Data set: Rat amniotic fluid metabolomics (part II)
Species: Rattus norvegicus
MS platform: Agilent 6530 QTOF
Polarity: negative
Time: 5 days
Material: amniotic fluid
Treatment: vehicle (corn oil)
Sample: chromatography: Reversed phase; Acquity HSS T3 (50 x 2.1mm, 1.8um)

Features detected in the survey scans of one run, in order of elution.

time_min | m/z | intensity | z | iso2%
29.50 | 102.933 | 3.3e3 | - | -
29.50 | 102.952 | 2.6e3 | - | -
29.50 | 192.928 | 8.6e2 | - | -
29.51 | 284.266 | 8.2e2 | - | -
29.52 | 508.872 | 9.3e2 | - | -
29.54 | 278.911 | 9.8e2 | - | -
29.54 | 550.857 | 8.6e2 | - | -
29.55 | 159.948 | 1.0e3 | - | -
29.57 | 300.901 | 9.4e2 | 3 | -
29.58 | 248.964 | 1.8e3 | - | -
29.58 | 298.862 | 9.5e2 | - | -
29.58 | 113.989 | 8.1e2 | - | -
29.61 | 102.952 | 2.7e3 | - | -
29.62 | 378.918 | 1.3e3 | - | -
29.62 | 162.932 | 9.1e2 | - | -
29.63 | 260.899 | 1.1e3 | - | -
29.63 | 864.573 | 1.2e3 | - | -
29.64 | 149.994 | 8.4e2 | - | -
29.66 | 172.870 | 1.0e3 | - | -
29.67 | 219.837 | 8.4e2 | - | -
29.68 | 246.890 | 9.3e2 | - | -
29.68 | 226.979 | 8.4e2 | - | -
29.70 | 352.918 | 1.0e3 | - | -
29.73 | 482.877 | 9.3e2 | - | -
29.73 | 138.900 | 8.2e2 | - | -
29.74 | 190.904 | 8.4e2 | - | -
29.75 | 269.840 | 1.1e3 | - | -
29.76 | 222.839 | 9.2e2 | - | -
29.78 | 864.569 | 1.1e3 | - | -
29.78 | 245.892 | 9.1e2 | - | -
29.78 | 172.868 | 9.1e2 | - | -
29.79 | 278.904 | 9.1e2 | - | -
29.79 | 550.858 | 8.6e2 | - | -
29.80 | 209.834 | 1.1e3 | - | -
29.81 | 508.874 | 8.3e2 | - | -
29.82 | 227.201 | 1.1e3 | - | -
29.83 | 104.954 | 8.3e2 | - | -
29.86 | 102.953 | 2.9e3 | - | -
29.86 | 285.877 | 1.2e3 | - | -
29.86 | 260.900 | 1.1e3 | - | -
29.87 | 207.921 | 8.1e2 | - | -
